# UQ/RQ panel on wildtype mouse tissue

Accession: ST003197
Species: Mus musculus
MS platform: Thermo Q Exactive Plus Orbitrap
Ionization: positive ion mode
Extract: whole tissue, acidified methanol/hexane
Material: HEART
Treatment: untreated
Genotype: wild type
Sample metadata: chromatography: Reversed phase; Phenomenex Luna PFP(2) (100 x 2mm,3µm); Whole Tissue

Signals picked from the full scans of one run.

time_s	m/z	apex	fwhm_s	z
258	766.648	1.7e4	4	-
258	703.567	1.6e4	7	-
258	848.646	1.6e4	12	-
258	873.645	1.4e4	9	-
258	668.611	1.4e4	4	-
258	726.577	1.3e4	6	-
258	798.641	1.2e4	6	-
258	943.704	1.2e4	6	-
259	912.725	2.5e4	14	-
259	773.584	2.2e4	12	-
259	680.581	2.2e4	9	-
259	710.498	2.0e4	6	-
259	717.571	2.0e4	5	-
259	790.541	1.8e4	9	-
259	660.495	1.8e4	10	-
259	650.562	1.7e4	9	-
259	905.660	1.5e4	6	-
259	845.637	1.5e4	6	-
259	887.665	1.5e4	3	-
259	693.016	1.4e4	12	-
259	724.618	1.4e4	4	-
259	854.601	1.3e4	6	-
259	754.625	1.1e4	7	-
259	945.704	1.1e4	10	-
259	621.434	3.2e4	20	-
259	742.577	3.0e4	10	-
259	675.518	2.5e4	3	-
259	752.633	2.2e4	6	-
259	843.623	2.1e4	8	1
259	618.486	1.8e4	9	-
259	915.697	1.7e4	11	-
259	768.628	1.4e4	15	-
259	890.646	1.4e4	9	-
259	889.662	1.1e4	6	-
260	731.422	2.9e4	22	-
260	840.683	2.4e4	3	-
260	713.432	2.4e4	7	-
260	791.533	2.2e4	12	-
260	699.406	2.2e4	18	-
260	882.664	1.9e4	11	-
260	800.602	1.9e4	6	-
260	967.657	1.9e4	6	-
260	857.664	1.8e4	6	-
260	649.422	1.8e4	7	-
260	820.611	1.7e4	4	-
260	655.490	1.5e4	4	-
260	902.678	1.4e4	10	-
260	723.033	1.4e4	7	-
260	900.666	1.4e4	10	-
260	940.730	1.3e4	7	-
260	906.675	1.3e4	4	-
260	780.077	1.1e4	6	-
260	860.662	1.1e4	4	-
260	923.762	1.1e4	3	-
261	684.541	3.1e4	7	-
261	713.443	2.6e4	12	-
261	913.727	2.5e4	6	-
261	869.715	2.4e4	10	-
261	756.599	2.3e4	3	-
261	808.630	2.3e4	7	-
261	891.685	1.8e4	10	1
261	687.553	1.7e4	6	-
261	695.435	1.6e4	6	-
261	859.661	1.3e4	7	-
261	631.549	1.2e4	4	-
261	779.094	2.7e4	8	-
261	922.738	2.1e4	10	-
261	619.421	2.0e4	3	-
261	781.223	2.0e4	2	-
261	767.508	1.4e4	9	-
261	704.517	1.4e4	3	-
261	608.558	1.4e4	4	-
262	755.577	1.8e4	5	-
262	872.641	1.5e4	10	-
262	842.669	1.5e4	3	-
262	901.662	1.4e4	8	-
262	725.515	1.3e4	6	-
262	944.711	1.2e4	10	-
262	706.502	1.2e4	5	-
263	638.570	3.0e4	13	-
263	818.455	2.6e4	16	-
263	636.562	1.8e4	8	-
263	729.549	1.3e4	9	-
263	737.485	1.2e4	5	-
263	765.517	1.2e4	9	-
263	871.697	1.2e4	4	-
263	973.719	1.2e4	6	-
263	921.741	2.7e4	7	-
263	897.741	2.5e4	9	-
263	611.356	2.3e4	25	1
263	917.714	2.0e4	10	-
263	857.672	1.9e4	4	-
263	938.720	1.9e4	12	-
263	776.559	1.9e4	6	-
263	698.543	1.8e4	12	-
263	605.403	1.7e4	10	-
263	677.481	1.7e4	2	-
263	743.434	1.6e4	30	-
263	682.604	1.6e4	7	-
263	862.502	1.6e4	6	-
263	946.717	1.5e4	7	-
263	796.531	1.5e4	3	-
263	951.665	1.5e4	4	-
263	620.532	1.5e4	10	-
263	628.603	1.3e4	14	-
263	993.669	1.2e4	7	-
263	930.699	1.2e4	11	-
264	702.530	2.1e4	7	-
264	817.595	1.4e4	12	-
264	694.602	2.9e4	9	-
264	894.174	2.7e4	7	1
264	689.512	2.6e4	7	-
264	810.668	2.4e4	12	-
264	808.645	2.4e4	4	-
264	703.574	2.3e4	6	-
264	678.585	2.3e4	6	-
264	779.603	2.1e4	6	-
264	840.690	1.8e4	6	-
264	818.593	1.7e4	5	-
264	809.564	1.5e4	5	-
264	811.646	1.4e4	6	-
264	853.696	1.3e4	6	-
264	740.618	1.2e4	5	-
265	631.479	3.0e4	2	-
265	822.644	2.8e4	4	-
265	680.598	2.6e4	7	1
265	797.653	2.5e4	4	-
265	935.717	2.2e4	6	-
265	652.562	2.2e4	4	-
265	741.576	2.1e4	15	-
265	908.695	2.1e4	13	-
265	923.729	2.0e4	4	-
265	708.616	1.8e4	4	-
265	886.689	1.7e4	15	-
265	823.666	1.7e4	6	-
265	952.731	1.6e4	5	-
265	746.576	1.6e4	5	-
265	601.460	1.5e4	4	-
265	943.699	1.3e4	4	-
265	866.154	1.3e4	7	-
265	639.574	1.2e4	12	-
265	971.732	1.2e4	7	-
266	923.194	2.0e4	5	-
266	866.689	1.9e4	12	-
266	850.698	1.9e4	6	-
266	792.686	1.8e4	4	-
266	715.563	1.6e4	4	-
266	870.720	1.5e4	7	-
266	711.442	1.3e4	7	-
266	945.710	1.3e4	4	-
266	954.733	1.2e4	5	-
266	710.457	1.2e4	4	-
266	766.513	2.9e4	7	-
266	923.634	1.6e4	9	-
266	832.642	1.5e4	3	-
266	833.604	1.4e4	6	-
266	969.728	1.4e4	7	-
266	724.632	1.4e4	5	-
266	977.717	1.3e4	6	-
267	649.408	3.1e4	4	-
267	686.549	3.0e4	4	-
267	879.595	2.2e4	11	-
267	694.456	2.1e4	4	-
267	936.713	1.8e4	6	-
267	924.738	1.6e4	6	-
267	931.692	1.6e4	12	-
267	737.495	1.1e4	4	-
267	632.640	2.6e4	23	1
267	938.738	1.8e4	4	-
267	676.523	1.6e4	7	2
267	696.628	1.4e4	2	-
267	980.741	1.1e4	12	-
269	716.232	2.6e4	2	-
269	615.492	1.9e4	9	-
269	871.179	1.4e4	2	-
270	724.652	3.1e4	9	-
270	609.572	2.8e4	4	-
270	865.724	2.7e4	6	-
270	692.614	2.1e4	8	-
270	693.611	1.7e4	7	-
270	621.546	1.7e4	7	-
270	748.651	1.2e4	4	-
271	666.625	3.2e4	6	-
271	768.647	3.2e4	3	-
271	681.627	3.0e4	4	-
271	848.633	2.9e4	4	-
271	847.618	2.7e4	4	-
271	853.736	2.6e4	6	-
271	872.636	2.6e4	3	-
271	807.680	2.2e4	4	-
271	620.543	2.0e4	7	-
271	721.630	1.9e4	4	-
271	879.585	3.1e4	25	-
271	901.675	2.9e4	6	-
271	955.749	2.7e4	4	-
271	632.556	2.5e4	5	-
271	751.647	2.4e4	7	-
271	637.394	2.4e4	6	-
271	732.548	2.3e4	6	-
271	976.763	2.0e4	7	-
271	997.764	1.9e4	4	1
271	986.760	1.8e4	6	-
271	704.615	1.8e4	10	-
271	707.627	1.6e4	4	-
271	613.516	1.4e4	12	-
271	991.708	1.3e4	5	-
271	723.631	1.3e4	15	-
272	951.724	3.2e4	4	-
272	607.573	3.1e4	7	-
272	873.654	3.0e4	4	-
272	726.595	3.0e4	6	-
272	693.466	3.0e4	5	1
272	862.612	2.9e4	4	-
272	669.546	2.9e4	4	-
272	970.748	2.8e4	8	-
272	649.431	2.8e4	6	1
272	732.535	2.7e4	10	-
272	987.734	2.7e4	5	1
272	863.601	2.6e4	6	-
272	683.538	2.6e4	3	-
272	718.539	2.6e4	2	-
272	764.535	2.5e4	4	-
272	605.397	2.5e4	6	-
272	622.581	2.4e4	9	-
272	950.777	2.4e4	6	-
272	984.738	2.2e4	4	-
272	990.734	2.1e4	7	-
272	823.582	2.0e4	5	-
272	900.794	1.9e4	2	-
272	879.750	1.8e4	7	-
272	725.544	1.6e4	4	-
272	851.723	1.3e4	7	-
272	694.643	3.1e4	5	-
272	930.710	2.9e4	9	-
272	863.616	2.8e4	22	-
272	946.754	2.8e4	13	1
272	721.491	2.8e4	4	-
272	902.669	2.7e4	5	-
272	748.534	1.8e4	11	-
272	994.805	1.5e4	6	-
272	735.649	1.4e4	7	-
272	651.612	1.3e4	9	-
272	647.592	1.3e4	4	-
272	833.439	1.2e4	4	-
272	656.388	1.2e4	21	-
273	934.736	3.1e4	6	-
273	763.541	3.0e4	6	-
273	882.677	2.9e4	4	-
273	996.797	2.6e4	4	-
273	638.657	2.5e4	6	-
273	709.640	1.9e4	9	-
273	790.664	1.8e4	4	-
273	623.581	1.6e4	5	-
273	653.612	1.4e4	6	-
274	670.556	2.8e4	4	-
274	834.726	2.7e4	6	-
274	820.714	2.6e4	7	-
274	656.553	2.6e4	6	-
274	718.528	2.5e4	2	-
274	648.585	2.4e4	6	-
274	878.764	2.3e4	6	-
274	671.570	2.2e4	10	-
274	751.671	2.2e4	4	-
274	640.592	2.1e4	6	-
274	649.590	1.7e4	3	-
274	665.616	1.3e4	7	-
274	777.685	1.2e4	6	-
274	721.643	1.2e4	4	-
274	953.759	2.9e4	9	-
274	978.790	2.9e4	5	-
274	723.497	2.6e4	14	-
274	663.590	2.6e4	6	-
274	677.465	1.9e4	3	-
274	732.638	1.8e4	4	-
274	684.564	1.5e4	4	-
274	906.754	1.5e4	4	-
275	685.562	2.4e4	2	-
275	765.665	2.2e4	10	-
276	817.601	1.9e4	4	-
277	656.538	1.7e4	4	-
277	802.604	1.6e4	4	-
277	676.599	1.4e4	5	-
277	757.464	1.3e4	14	-
277	813.638	2.9e4	5	-
277	722.653	2.7e4	9	-
277	650.618	1.8e4	6	-
277	958.742	1.4e4	3	-
278	864.746	2.8e4	9	-
278	868.730	2.6e4	4	-
278	816.649	2.6e4	9	-
278	642.504	2.6e4	5	-
278	880.764	2.5e4	9	-
278	835.556	2.5e4	4	-
278	923.766	2.3e4	9	-
278	769.632	2.1e4	4	-
278	675.505	1.9e4	4	-
278	848.726	1.7e4	6	-
278	932.712	1.6e4	4	-
278	660.487	1.5e4	6	-
278	823.706	1.5e4	5	-
278	862.740	1.3e4	5	-
278	702.536	1.3e4	4	-
278	748.669	1.2e4	7	-
279	941.719	2.8e4	12	1
279	642.513	2.5e4	9	-
279	768.636	2.5e4	5	-
279	841.691	2.5e4	2	-
279	743.624	2.4e4	3	-
279	666.639	2.1e4	5	-
279	805.580	2.0e4	3	-
279	929.712	1.8e4	6	-
279	796.673	1.7e4	5	-
279	798.668	1.6e4	15	-
279	671.587	1.3e4	4	-
279	915.718	2.5e4	6	-
279	827.678	2.3e4	5	-
279	886.706	2.2e4	4	-
279	631.545	2.2e4	4	-
279	843.691	2.0e4	5	-
279	804.690	1.9e4	4	-
279	829.651	1.7e4	2	-
279	677.477	1.6e4	6	-
279	902.708	1.6e4	4	-
279	979.738	1.4e4	5	-
280	940.745	1.9e4	6	-
280	645.366	2.6e4	2	-
280	836.722	2.5e4	12	1
280	635.464	2.2e4	13	-
280	743.421	1.9e4	5	-
280	645.589	1.8e4	6	-
280	948.758	1.7e4	6	-
280	693.466	1.6e4	14	-
280	735.527	1.3e4	3	-
281	980.806	3.1e4	6	-
281	649.429	3.0e4	10	-
281	643.366	2.9e4	107	-
281	611.355	2.8e4	19	-
281	981.786	2.0e4	5	-
281	757.473	1.9e4	3	-
281	612.505	1.4e4	6	-
281	984.799	1.4e4	7	-
281	838.403	1.2e4	4	-
282	796.542	3.1e4	7	-
282	908.695	2.9e4	4	-
282	756.353	2.6e4	3	-
282	748.547	2.2e4	24	-
282	749.535	2.1e4	6	-
282	619.427	2.0e4	45	-
282	780.561	1.9e4	4	-
282	959.713	1.5e4	4	-
282	845.642	3.0e4	4	-
282	702.620	2.9e4	4	1
282	841.507	2.7e4	2	-
282	850.382	2.5e4	4	1
282	855.335	2.5e4	2	-
282	670.410	2.3e4	3	-
282	662.445	2.1e4	4	-
282	614.480	2.0e4	17	-
282	811.521	1.7e4	4	-
282	857.334	1.7e4	2	-
282	864.625	1.6e4	5	-
282	824.392	1.4e4	3	-
283	790.544	3.0e4	6	-
283	600.470	2.9e4	54	1
283	820.582	2.8e4	3	-
283	788.636	2.4e4	4	-
283	797.534	2.3e4	5	-
283	716.547	2.0e4	28	-
283	735.657	1.9e4	7	-
283	993.660	1.8e4	7	-
283	803.586	1.7e4	6	-
283	787.459	1.3e4	25	-
283	612.358	1.2e4	9	-
283	810.525	1.9e4	12	-
283	829.689	1.8e4	2	-
283	952.747	1.7e4	4	-
283	637.538	1.7e4	5	-
283	675.498	1.3e4	4	-
284	633.576	3.0e4	4	-
284	605.521	2.9e4	6	-
284	882.685	2.2e4	6	-
284	957.721	1.7e4	7	-
284	747.555	1.2e4	7	-
285	644.497	3.1e4	308	-
285	655.382	2.6e4	108	-
285	867.723	2.6e4	7	-
285	605.409	2.3e4	55	-
285	631.546	2.2e4	15	-
285	924.744	2.0e4	9	-
285	946.760	1.7e4	9	-
285	973.726	1.3e4	7	-
285	757.641	2.6e4	3	-
285	671.457	1.9e4	22	-
285	647.467	1.9e4	4	-
285	889.649	1.7e4	6	-
285	650.612	1.3e4	10	-
285	760.206	1.3e4	4	1
286	898.744	2.8e4	6	-
286	716.660	2.7e4	3	-
286	891.678	2.6e4	7	-
